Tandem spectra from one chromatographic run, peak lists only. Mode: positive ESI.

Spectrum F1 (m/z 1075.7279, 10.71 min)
<peaks>
1075.7288,1000;
1047.7313,215;
1073.2467,151;
1048.2216,119;
1053.7197,117;
1073.7689,102;
203.1273,87;
157.1265,73;
706.8214,70;
87.0486,69;
1048.7488,66;
712.4697,51;
117.0939,49;
355.2549,49;
1049.2356,49;
1055.1283,47;
214.9288,46;
676.5246,44;
706.4830,44;
480.2988,43;
1074.1738,43;
380.2586,42
</peaks>

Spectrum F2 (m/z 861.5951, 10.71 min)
<peaks>
861.6012,1000;
859.6169,285;
859.2712,154;
859.9478,148;
803.2260,146;
802.8901,144;
857.6640,129;
803.5582,108;
706.4746,66;
117.0880,65;
817.5671,59;
857.5670,56;
854.6061,55;
447.2957,53;
858.5967,52;
612.4254,49;
563.3789,48;
583.3968,47;
858.6705,47;
435.3756,46;
803.8732,45;
233.1716,45
</peaks>

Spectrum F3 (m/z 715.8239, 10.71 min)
<peaks>
715.8169,1000;
87.0428,278;
233.1762,250;
713.4739,215;
337.1095,209;
200.1251,185;
713.8382,168;
115.0765,144;
175.1324,138;
350.7264,136;
272.1776,124;
712.4724,116;
409.2562,105;
403.2456,103;
452.2992,101;
283.2654,99;
713.5895,99;
714.1574,97;
304.1965,95;
708.1613,95;
338.1117,93;
698.4855,89
</peaks>

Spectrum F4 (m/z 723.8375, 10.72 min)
<peaks>
685.4345,1000;
706.4846,524;
723.8337,488;
706.1498,479;
686.4395,348;
283.2617,334;
721.5075,325;
87.0424,222;
706.8228,189;
720.6401,177;
721.8396,151;
258.1645,140;
721.5663,132;
284.2650,130;
721.6447,125;
679.4636,117;
81.0301,113;
175.1326,109;
720.5044,107;
203.1256,98
</peaks>

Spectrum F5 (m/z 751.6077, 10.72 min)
<peaks>
751.6052,1000;
749.8419,137;
725.4930,106;
706.1504,99;
748.5056,91;
749.5074,83;
725.8329,76;
748.8470,63;
267.1764,41;
706.8303,41;
749.0235,39;
725.1513,38;
748.5912,37;
750.0945,35;
706.4634,34;
749.0973,34;
331.1512,33;
215.1277,32;
747.4778,32;
707.1766,31;
706.4998,30;
125.1027,30
</peaks>

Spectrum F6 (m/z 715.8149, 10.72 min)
<peaks>
715.8174,1000;
283.2651,270;
712.4794,215;
712.1511,206;
117.0913,182;
713.7966,132;
345.2269,118;
712.5662,116;
713.5739,112;
200.1171,97;
622.4178,97;
713.6356,96;
713.5246,92;
87.0420,90;
186.1229,90;
661.4583,90;
302.1929,88;
714.1902,88;
583.4009,85;
707.4514,85;
636.4736,83;
409.2665,79
</peaks>

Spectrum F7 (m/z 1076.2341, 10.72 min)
<peaks>
1076.2311,1000;
1073.7577,191;
1047.7444,166;
1073.2427,151;
1048.2317,145;
87.0424,86;
1074.2777,78;
1052.7028,72;
1048.7653,59;
1024.2131,47;
299.1521,47;
1074.6863,43;
1047.5323,40;
1049.2501,39;
399.2491,35;
360.4020,32;
1053.2108,32;
1074.4027,31;
99.0729,29;
567.8896,29;
1023.7063,29;
1048.1680,29
</peaks>

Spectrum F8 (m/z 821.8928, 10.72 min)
<peaks>
821.8889,1000;
803.2261,229;
820.2360,219;
802.8937,167;
87.0434,137;
803.5548,128;
803.8852,112;
819.9180,82;
818.9047,65;
818.2417,62;
706.4682,59;
803.5033,58;
315.2096,57;
806.5782,55;
819.5798,55;
796.3396,54;
443.2836,53;
344.2422,49;
819.6169,49;
804.2203,48;
341.1921,45;
819.1087,43
</peaks>

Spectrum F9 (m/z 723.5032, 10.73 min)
<peaks>
685.4391,1000;
723.5020,431;
87.0431,376;
686.4432,331;
720.6357,321;
721.5061,266;
117.0928,246;
721.6329,242;
283.2651,241;
706.1519,240;
706.5000,219;
175.1335,166;
157.1212,149;
720.0001,144;
721.8484,128;
305.8783,118;
244.1647,115;
284.2714,113;
81.0294,109;
707.1485,107;
234.1830,102;
363.9191,102
</peaks>

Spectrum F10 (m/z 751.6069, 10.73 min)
<peaks>
751.6069,1000;
748.5049,150;
749.5088,140;
749.8376,118;
706.4832,78;
748.5795,73;
726.1686,72;
749.6064,57;
749.0208,54;
725.8295,42;
749.4371,38;
725.4950,37;
749.1774,33;
749.9760,31;
469.3378,31;
99.0785,30;
706.1179,30;
157.1019,29;
706.8135,28;
712.5176,25;
724.8253,25;
261.0025,25
</peaks>

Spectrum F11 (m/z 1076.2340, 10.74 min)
<peaks>
1076.2356,1000;
1073.2500,203;
1073.7529,191;
1047.7384,171;
1048.7355,121;
1074.2633,120;
87.0433,81;
1048.2218,72;
1053.2318,56;
204.1394,48;
1049.7330,44;
737.5081,39;
1053.7179,38;
563.3731,37;
145.0791,35;
697.5464,35;
1070.5403,35;
337.1121,34;
1072.2777,31;
1054.2242,30;
262.1020,29;
765.5012,29
</peaks>

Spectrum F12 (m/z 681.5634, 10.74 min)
<peaks>
365.1367,1000;
337.1059,489;
681.5660,418;
366.1394,192;
678.4094,92;
338.1057,68;
679.4712,43;
663.4495,31;
367.1423,25;
439.2090,24;
665.4435,24;
495.2736,21;
607.3967,20
</peaks>

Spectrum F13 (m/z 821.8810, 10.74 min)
<peaks>
821.8927,1000;
820.2459,430;
803.2236,360;
803.5568,315;
819.9036,233;
802.8685,174;
87.0423,157;
818.2532,146;
706.1529,120;
803.9037,117;
804.2264,113;
819.5560,94;
325.1974,91;
157.1255,88;
819.6475,84;
819.2397,75;
818.6177,72;
186.1274,69;
704.9910,64;
337.1026,62;
819.6133,62;
531.3126,61
</peaks>

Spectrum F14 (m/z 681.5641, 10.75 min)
<peaks>
365.1368,1000;
337.1058,525;
681.5668,509;
366.1432,189;
338.1044,103;
678.4142,81;
337.0661,60;
679.5457,57;
663.4553,42;
367.1462,40;
679.4421,40;
664.4440,36;
327.0818,32;
366.1019,31;
383.1334,30;
551.3265,27;
101.0696,26;
495.2664,26;
552.3376,26;
283.2648,22;
368.1429,22;
339.1178,20
</peaks>

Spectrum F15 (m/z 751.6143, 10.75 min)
<peaks>
751.6116,1000;
749.8538,157;
748.5107,130;
749.5457,73;
749.5087,69;
749.7691,62;
749.0162,62;
725.8378,58;
707.1628,54;
749.4090,54;
725.4866,50;
706.4923,48;
271.8364,37;
724.8063,36;
703.2033,35;
258.1631,32;
345.1947,32;
725.1541,32;
343.1927,30;
726.4675,30;
747.4934,30;
675.9362,30
</peaks>

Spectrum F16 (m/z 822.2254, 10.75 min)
<peaks>
822.2237,1000;
820.2423,695;
819.9031,627;
820.5650,613;
803.2258,387;
803.5615,367;
802.8856,188;
87.0438,167;
803.8957,155;
819.6175,132;
229.1391,107;
806.5518,105;
806.8835,103;
299.1508,100;
804.2366,100;
818.5356,96;
437.2779,93;
806.2540,89;
801.3733,86;
417.2496,84;
117.0894,76;
819.5461,72
</peaks>

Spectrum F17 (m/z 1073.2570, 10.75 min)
<peaks>
1073.2579,1000;
87.0441,491;
1070.7661,202;
1053.2422,196;
795.5668,187;
1047.7111,161;
365.1484,126;
145.0825,120;
331.2062,117;
261.1737,111;
854.6010,111;
1029.0525,108;
115.0724,105;
1012.8353,105;
835.5663,102;
778.3949,99;
911.6047,99;
1052.6877,99;
505.3333,96;
883.7856,96;
649.4003,94;
581.8881,91
</peaks>

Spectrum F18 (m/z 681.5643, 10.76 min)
<peaks>
365.1373,1000;
681.5675,603;
337.1061,465;
366.1407,190;
338.1115,95;
678.4158,45;
663.4632,34;
495.2767,30;
439.2076,28;
679.4210,28;
679.4601,27;
551.3275,26;
365.0685,24;
679.5784,21;
325.2162,20;
367.1414,20;
175.1319,20;
383.1329,20
</peaks>

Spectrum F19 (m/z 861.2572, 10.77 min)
<peaks>
861.2662,1000;
859.6127,224;
857.6735,123;
803.2176,111;
803.5510,100;
87.0451,91;
858.6682,88;
859.6749,84;
858.6190,75;
175.1347,62;
505.3350,61;
857.6124,55;
612.9051,54;
157.0995,54;
859.2728,54;
859.5431,51;
621.4129,50;
857.5565,50;
257.1629,47;
99.0795,45;
795.5392,45;
802.8881,44
</peaks>

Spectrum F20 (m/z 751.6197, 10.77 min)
<peaks>
725.8321,1000;
749.8394,898;
726.1689,782;
749.6307,456;
748.5024,449;
749.4695,449;
365.1376,442;
725.1606,435;
749.5105,428;
747.4863,415;
725.4986,394;
749.5613,394;
726.8438,347;
283.2648,313;
701.3570,313;
706.8113,306;
749.0350,299;
337.1096,292;
720.4185,292;
748.8407,292;
267.1722,286;
117.0888,258
</peaks>

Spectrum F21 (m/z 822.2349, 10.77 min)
<peaks>
822.2330,1000;
820.2320,558;
820.5626,379;
819.9137,301;
803.2242,222;
802.8951,205;
803.5572,161;
81.0307,144;
525.3597,109;
87.0432,100;
818.5759,92;
819.6623,91;
785.5197,89;
771.5224,81;
337.0986,80;
175.1136,73;
806.8949,73;
797.5472,69;
512.6975,67;
819.8632,67;
583.1596,66;
818.9004,66
</peaks>

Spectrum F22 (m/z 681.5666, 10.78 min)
<peaks>
365.1364,1000;
681.5646,766;
337.1037,527;
366.1379,224;
367.1451,80;
338.1072,73;
663.4490,58;
679.4655,54;
678.4057,54;
679.4164,51;
339.1203,35;
679.5870,34;
551.3258,27;
679.5412,26;
439.2053,25;
607.4025,24;
678.5022,21;
256.7388,21;
582.8810,20;
664.4866,20
</peaks>

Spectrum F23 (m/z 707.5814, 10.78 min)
<peaks>
365.1363,1000;
707.5789,713;
366.1414,301;
705.4648,292;
704.5005,257;
704.8401,238;
563.3782,170;
186.1234,139;
325.2234,138;
705.8090,133;
679.4585,121;
117.0910,114;
705.1689,108;
447.2959,108;
525.3519,101;
380.2440,99;
438.2856,97;
273.1854,92;
706.0483,92;
496.3232,91;
267.1817,90;
175.1315,86
</peaks>

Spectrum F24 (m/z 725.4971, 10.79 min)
<peaks>
725.4951,1000;
723.8447,126;
685.4377,117;
723.5034,93;
706.1498,56;
723.1644,50;
87.0428,42;
686.4363,36;
175.1311,34;
325.2157,34;
467.3077,34;
215.1435,34;
117.0892,32;
706.8250,32;
186.1241,31;
267.1758,29;
679.4647,29;
706.4762,27;
525.3607,25;
200.1200,24;
258.1646,22;
305.8711,22
</peaks>

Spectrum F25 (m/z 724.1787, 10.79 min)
<peaks>
685.4353,1000;
686.4394,376;
724.1769,375;
283.2651,321;
87.0420,287;
175.1344,255;
267.1768,252;
117.0904,224;
706.4817,210;
447.2844,202;
720.4872,200;
721.6421,190;
721.5769,188;
721.5085,183;
285.8494,180;
525.8502,175;
445.2764,166;
621.4012,165;
438.2844,155;
306.2074,153;
525.3510,150;
679.4554,150
</peaks>

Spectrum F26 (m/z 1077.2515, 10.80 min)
<peaks>
1077.2476,1000;
1075.7266,737;
1074.2625,165;
1075.2659,164;
1073.7538,151;
1074.7748,138;
1073.2534,114;
87.0421,78;
1047.7350,61;
1052.7218,49;
1075.5986,46;
911.6247,45;
1053.2070,44;
679.4830,42;
157.1111,40;
912.6353,34;
1053.7067,34;
1073.1750,33;
505.3328,33;
534.8791,32;
1048.7208,32;
854.5770,31
</peaks>

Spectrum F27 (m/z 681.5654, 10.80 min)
<peaks>
365.1352,1000;
681.5615,680;
337.1037,448;
366.1364,186;
338.1087,155;
678.4043,70;
679.4319,47;
551.3231,35;
367.1411,28;
439.2069,26;
607.3980,25;
678.4583,22;
251.0438,21;
554.3496,20
</peaks>

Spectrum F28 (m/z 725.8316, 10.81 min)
<peaks>
725.8318,1000;
723.8387,106;
724.1821,102;
685.4343,91;
686.4404,53;
723.4949,43;
117.0888,42;
186.1266,38;
233.1754,38;
723.1607,37;
305.8740,33;
87.0433,29;
679.4554,29;
267.1791,25;
467.3042,25;
247.8270,24;
383.2581,24;
706.4807,23;
244.1650,22;
706.1446,22;
157.1199,22;
621.4189,21
</peaks>

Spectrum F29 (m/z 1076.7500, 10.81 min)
<peaks>
1076.7460,1000;
1074.7729,150;
1074.2673,148;
1073.7495,115;
1073.2548,64;
1047.7341,48;
87.0434,37;
1053.2209,32;
1053.7404,32;
1075.1385,29;
337.1174,29;
1074.3586,28;
203.1272,24;
1048.7258,24;
1048.2363,23;
1001.1857,23;
115.0772,22;
1052.7223,21;
1074.6315,21;
157.1198,20;
795.5367,20;
1074.5668,20
</peaks>

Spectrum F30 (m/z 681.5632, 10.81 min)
<peaks>
365.1365,1000;
681.5643,764;
337.1021,448;
366.1401,187;
338.1075,103;
678.4193,98;
679.4316,40;
664.4610,32;
663.4585,30;
367.1339,29;
243.1079,28;
439.2105,28;
337.0455,27;
383.1355,24;
678.6364,23;
670.9397,21;
339.1254,20
</peaks>

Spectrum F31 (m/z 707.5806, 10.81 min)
<peaks>
365.1361,1000;
707.5784,828;
705.5051,148;
705.8002,142;
366.1400,135;
447.2959,117;
705.4379,102;
704.8328,91;
704.9659,85;
467.3096,83;
496.8421,74;
704.4812,74;
621.4155,74;
286.8562,73;
157.1202,70;
705.1700,69;
215.1461,69;
438.2827,64;
679.4637,61;
117.0893,60;
273.1826,55;
389.2504,54
</peaks>

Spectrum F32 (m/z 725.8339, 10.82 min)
<peaks>
725.8329,1000;
724.1819,110;
723.8406,96;
685.4345,75;
723.5026,47;
87.0419,37;
686.4380,34;
325.2206,33;
267.1789,32;
117.0899,31;
305.8706,28;
99.0795,28;
723.1633,26;
496.3276,26;
554.8741,24;
679.4622,22;
306.2091,22;
215.1428,21;
81.0291,21;
438.2919,19;
706.1467,19;
467.3062,18
</peaks>

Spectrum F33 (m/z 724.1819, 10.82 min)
<peaks>
685.4376,1000;
724.1799,473;
117.0899,465;
505.3323,306;
467.3052,301;
99.0784,290;
389.2500,286;
438.2864,281;
283.2622,280;
87.0444,257;
563.3821,256;
720.4917,244;
247.8352,225;
621.4160,210;
721.5115,204;
447.2993,196;
720.6262,189;
496.3304,176;
686.4426,174;
186.1210,169;
438.7834,168;
81.0312,155
</peaks>

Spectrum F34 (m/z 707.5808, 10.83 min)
<peaks>
707.5789,1000;
365.1366,915;
366.1382,203;
705.8116,152;
117.0910,131;
705.4623,123;
447.2912,122;
705.1763,99;
704.4908,98;
705.9641,83;
215.1441,82;
175.1297,76;
364.2562,75;
233.1684,71;
704.8220,65;
621.4349,63;
363.9206,62;
563.3792,62;
496.3328,61;
680.4559,61;
383.2597,57;
467.2993,57
</peaks>

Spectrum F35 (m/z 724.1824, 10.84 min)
<peaks>
724.1804,1000;
685.4345,583;
679.4589,451;
117.0904,337;
157.1212,329;
244.1668,321;
467.3094,310;
305.8701,289;
175.1310,286;
81.0295,284;
215.1400,250;
721.5066,247;
621.4221,246;
409.2725,244;
718.1708,237;
273.1890,233;
447.2954,224;
496.3378,223;
267.1772,217;
115.0739,204;
525.8550,198;
722.5460,195
</peaks>

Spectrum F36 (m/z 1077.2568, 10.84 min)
<peaks>
1077.2517,1000;
1075.7347,308;
1074.2714,147;
1074.7551,112;
1075.2687,92;
1073.2311,52;
1073.7435,47;
911.6202,45;
737.5057,31;
1052.7292,29;
1053.2319,27;
795.5411,26;
969.6774,23;
853.5896,21;
679.4518,21;
117.0924,20;
1075.4318,18;
1075.1976,18;
87.0422,18;
447.2926,18;
1074.9626,15;
564.3794,14
</peaks>

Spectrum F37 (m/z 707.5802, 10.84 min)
<peaks>
365.1353,1000;
707.5813,760;
366.1382,131;
705.4626,125;
705.8099,120;
704.8260,92;
704.9734,80;
447.2904,77;
99.0779,72;
81.0303,65;
305.8755,57;
705.1678,57;
496.3279,50;
310.2823,50;
325.2210,50;
117.0882,49;
87.0463,45;
425.3128,41;
244.1644,37;
703.7917,37;
705.7591,34;
233.1732,33
</peaks>

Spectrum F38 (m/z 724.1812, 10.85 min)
<peaks>
724.1801,1000;
685.4376,591;
117.0898,496;
621.4199,290;
409.2672,287;
563.3773,284;
325.2191,249;
679.4578,247;
496.3356,234;
87.0427,227;
175.1330,227;
505.3363,224;
447.2933,213;
467.3150,213;
686.4418,200;
99.0795,187;
233.1754,185;
389.2507,185;
438.2870,181;
101.0960,177;
306.2076,167;
157.1205,166
</peaks>

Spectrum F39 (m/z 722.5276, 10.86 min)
<peaks>
685.4360,1000;
117.0905,950;
505.3324,906;
467.3142,764;
305.8718,727;
267.1763,620;
447.2943,613;
679.4619,613;
438.2908,601;
719.4946,601;
157.1206,583;
409.2709,546;
215.1445,531;
554.3796,531;
283.2644,504;
525.3485,504;
186.1234,494;
344.9005,476;
612.4227,476;
87.0430,471;
438.7895,469;
718.5255,461
</peaks>

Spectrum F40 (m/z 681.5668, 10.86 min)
<peaks>
681.5656,1000;
365.1371,908;
337.1051,472;
366.1391,159;
338.1067,80;
678.4100,56;
679.4639,52;
551.3291,46;
367.1365,26;
663.4545,25;
243.0959,19;
596.3969,19
</peaks>

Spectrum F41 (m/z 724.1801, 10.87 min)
<peaks>
724.1818,1000;
685.4376,680;
99.0784,361;
679.4562,354;
496.3325,314;
215.1464,286;
525.3489,255;
87.0427,254;
686.4394,253;
563.3774,252;
325.2185,251;
305.8722,250;
554.3681,248;
409.2672,239;
389.2533,232;
157.1203,223;
247.8312,217;
175.1324,215;
505.3314,213;
438.2843,192;
233.1737,188;
117.0897,184
</peaks>

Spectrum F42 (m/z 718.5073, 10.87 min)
<peaks>
438.2887,1000;
99.0798,969;
117.0901,886;
409.2648,759;
679.4650,755;
467.3074,738;
186.1223,728;
81.0286,693;
525.3599,645;
447.2889,610;
302.2101,552;
467.8099,552;
247.8308,535;
621.4132,527;
389.2517,510;
157.1216,462;
563.3817,459;
496.3466,445;
715.8083,427;
157.1036,417;
175.1338,414;
380.2456,379
</peaks>

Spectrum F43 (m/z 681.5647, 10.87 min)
<peaks>
681.5643,1000;
365.1341,816;
337.1045,396;
366.1385,159;
338.1054,126;
678.4125,107;
367.1403,71;
663.4503,48;
679.4488,31;
439.2019,27;
666.6404,27;
552.3340,27;
551.3360,25;
678.4894,24;
327.0783,22;
678.5684,20;
679.3999,20;
632.4012,20;
679.5300,20;
553.8676,20;
365.0604,17;
664.4614,17
</peaks>

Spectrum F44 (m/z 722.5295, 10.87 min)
<peaks>
679.4592,1000;
685.4297,863;
621.4185,810;
505.3286,769;
247.8300,734;
496.3305,685;
438.2875,662;
447.2915,623;
467.3109,621;
117.0912,584;
389.2509,565;
175.1314,561;
718.5045,559;
313.1996,538;
87.0429,518;
563.3729,514;
186.1261,510;
525.3521,501;
248.1638,486;
409.2681,484;
305.8730,475;
554.3718,460
</peaks>

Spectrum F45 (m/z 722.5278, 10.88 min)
<peaks>
117.0901,1000;
467.3071,988;
679.4573,936;
447.2920,748;
563.3733,688;
247.8311,684;
525.3526,636;
621.4207,636;
99.0783,634;
685.4374,597;
267.1761,595;
554.3708,591;
233.1764,570;
496.3277,552;
467.8094,529;
87.0435,525;
273.1869,521;
438.2901,486;
505.3413,479;
438.7949,477;
305.8733,465;
389.2517,452
</peaks>

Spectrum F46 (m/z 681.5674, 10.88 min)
<peaks>
365.1349,1000;
681.5624,899;
337.1057,487;
366.1375,253;
338.1092,88;
678.4210,38;
367.1455,37;
368.1452,36;
551.3233,35;
679.4495,35;
337.0470,34;
679.4872,31;
339.1096,29;
495.2637,27;
607.3896,26;
679.4014,23;
664.4529,21;
264.2684,20;
425.3178,20
</peaks>

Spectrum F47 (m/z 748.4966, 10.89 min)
<peaks>
725.8350,1000;
725.4986,903;
726.5039,657;
726.1689,521;
745.1615,229;
309.2735,172;
746.6502,162;
744.8881,121;
676.6089,114;
726.8509,108;
745.8302,108;
365.1435,102;
677.5684,102;
744.8399,97;
746.1703,93;
677.6066,91;
746.5773,88;
726.3512,86;
615.5701,79;
745.5282,77;
729.1541,70;
725.1675,62
</peaks>

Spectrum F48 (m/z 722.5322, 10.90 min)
<peaks>
679.4569,1000;
505.3385,739;
117.0892,715;
99.0786,709;
496.3274,687;
447.2906,660;
685.4355,642;
621.4168,626;
380.2442,554;
389.2524,537;
563.3812,527;
175.1318,505;
325.2216,502;
305.8736,487;
438.2874,483;
247.8303,465;
233.1758,416;
267.1812,411;
409.2691,390;
525.3465,389;
286.8636,386;
157.1196,378
</peaks>

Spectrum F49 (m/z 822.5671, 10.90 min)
<peaks>
822.5617,1000;
820.5744,380;
820.9103,219;
820.2344,176;
802.8941,134;
819.5916,122;
725.4907,108;
273.1888,102;
786.5344,96;
820.6410,86;
525.8602,78;
803.5370,76;
287.1984,72;
525.3509,72;
725.8295,71;
803.6068,71;
803.2212,70;
726.1673,69;
820.3550,68;
447.2829,60;
778.5344,60;
467.8137,57
</peaks>

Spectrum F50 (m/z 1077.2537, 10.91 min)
<peaks>
1077.2510,1000;
1074.2749,86;
1074.7723,82;
1075.7358,74;
1075.2744,69;
737.4936,36;
853.5876,32;
679.4510,29;
621.4137,24;
795.5389,18;
1073.2562,15;
331.2109,14;
117.0880,14;
1073.7478,13;
99.0778,12;
911.6226,12;
995.6816,11;
1027.7401,11;
389.2580,10;
175.1314,10;
1028.7341,10;
912.6328,10
</peaks>

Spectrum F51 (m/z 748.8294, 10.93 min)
<peaks>
725.4949,1000;
725.8331,881;
726.1628,557;
726.5053,307;
745.5219,237;
309.2791,231;
744.8357,165;
726.8378,161;
745.1664,153;
746.6652,152;
745.4846,94;
746.6197,79;
615.5732,74;
745.8456,74;
745.4166,71;
616.5989,63;
746.1631,62;
273.1920,58;
746.4434,56;
725.6576,54;
355.2495,51;
699.5254,50
</peaks>

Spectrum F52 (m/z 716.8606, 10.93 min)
<peaks>
117.0896,1000;
438.2856,969;
409.2651,945;
496.3291,932;
267.1780,897;
247.8287,839;
175.1318,726;
467.3122,723;
380.2450,716;
389.2494,702;
409.7645,668;
305.8715,661;
554.3666,609;
99.0788,603;
447.2862,579;
81.0307,538;
467.8149,534;
429.2778,493;
115.0735,486;
157.1050,476;
273.1881,462;
495.3207,452
</peaks>

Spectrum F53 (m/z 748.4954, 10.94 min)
<peaks>
725.8314,1000;
725.4982,935;
726.1691,849;
726.5000,418;
745.1697,418;
744.8318,380;
744.5059,371;
745.8216,192;
745.5059,173;
309.2785,168;
748.4995,132;
726.8292,100;
725.7380,85;
87.0409,74;
703.5377,71;
745.0334,71;
186.1231,65;
746.8672,64;
745.5818,63;
337.0978,62;
615.5765,62;
745.4555,61
</peaks>

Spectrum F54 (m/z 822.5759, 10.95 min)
<peaks>
822.5687,1000;
820.9167,245;
820.5819,177;
802.8889,84;
87.0416,82;
820.2241,77;
496.3291,71;
795.5459,70;
786.5355,68;
819.8935,65;
803.5691,62;
505.3354,61;
821.0578,59;
725.5001,58;
117.0930,56;
175.1297,55;
101.0963,54;
255.1580,53;
615.5852,51;
760.1355,49;
563.3785,47;
818.5533,47
</peaks>

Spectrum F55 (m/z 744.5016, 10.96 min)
<peaks>
725.8348,1000;
744.5007,988;
725.4923,775;
726.1690,560;
726.4982,344;
742.5094,255;
742.8419,215;
87.0423,151;
310.2775,110;
185.1257,88;
88.0470,86;
267.1819,82;
726.8402,78;
337.1023,73;
158.9664,70;
676.5909,68;
661.7910,67;
309.2785,66;
297.2054,65;
655.6240,62;
466.3016,61;
662.2898,61
</peaks>

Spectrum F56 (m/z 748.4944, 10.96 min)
<peaks>
725.4969,1000;
725.8323,994;
726.1641,616;
744.8337,383;
745.1711,362;
726.4985,261;
745.5095,183;
744.4989,140;
726.8340,116;
727.1862,114;
748.4947,111;
309.2752,101;
703.5187,75;
676.5880,69;
744.1765,65;
677.5786,55;
725.1589,54;
337.0936,53;
745.8618,53;
310.2896,52;
745.6077,50;
746.6560,47
</peaks>

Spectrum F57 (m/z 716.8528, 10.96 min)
<peaks>
467.3106,1000;
496.3280,766;
409.2664,715;
447.2923,695;
389.2499,691;
267.1794,640;
117.0903,603;
438.2877,589;
247.8290,585;
186.1251,517;
554.3732,490;
99.0798,481;
563.3777,479;
157.1229,466;
621.4199,439;
175.1325,422;
157.1020,415;
233.1712,395;
101.0937,391;
505.3332,386;
380.2485,384;
305.8733,375
</peaks>

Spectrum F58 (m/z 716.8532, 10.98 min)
<peaks>
438.2908,1000;
175.1340,901;
467.3086,764;
380.2462,735;
247.8280,706;
563.3781,699;
525.3523,685;
117.0891,622;
325.2173,607;
447.2930,581;
331.2089,574;
267.1784,542;
409.2684,537;
186.1245,479;
233.1718,477;
389.2502,453;
286.8597,438;
554.3708,402;
305.8701,395;
99.0788,378;
496.8310,378;
101.0935,361
</peaks>

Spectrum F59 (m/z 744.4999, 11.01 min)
<peaks>
744.5039,1000;
725.8309,507;
725.4928,369;
726.1714,269;
742.8513,164;
726.5038,125;
742.5087,114;
87.0414,93;
117.0859,89;
229.1400,84;
101.0955,60;
561.3678,60;
232.9099,51;
703.5247,51;
742.1716,51;
258.1650,48;
233.1778,47;
314.2140,47;
115.0713,44;
400.2749,44;
99.0754,43;
652.4802,43
</peaks>

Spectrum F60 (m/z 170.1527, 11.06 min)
<peaks>
170.1528,1000;
128.1419,544;
146.9841,111;
86.0965,53
</peaks>

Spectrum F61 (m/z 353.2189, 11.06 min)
<peaks>
230.1392,1000;
231.1438,151;
124.0858,148;
148.0829,133;
172.0866,41;
321.3847,30;
191.1000,27;
295.2651,26;
308.8969,26;
314.1600,25;
230.0702,22;
309.9197,22;
340.8275,22;
120.9669,21;
330.9011,21;
350.9949,21;
125.0896,20;
149.0846,20;
263.1342,20
</peaks>

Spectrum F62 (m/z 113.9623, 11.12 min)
<peaks>
113.9624,1000;
90.9460,661;
108.9567,160;
100.9421,147;
99.0063,56;
111.0173,14
</peaks>

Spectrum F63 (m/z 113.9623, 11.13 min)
<peaks>
113.9625,1000;
90.9461,625;
108.9562,188;
100.9424,131;
89.9978,29;
109.0094,20;
91.9463,18;
99.0017,16;
101.9479,16;
89.9486,15;
108.0112,15
</peaks>

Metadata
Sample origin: Homo sapiens
Instrument: maXis
Run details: material: feces
Study: Danone fermentation study
Tags: fecal, fermentation, fermented foods
Repository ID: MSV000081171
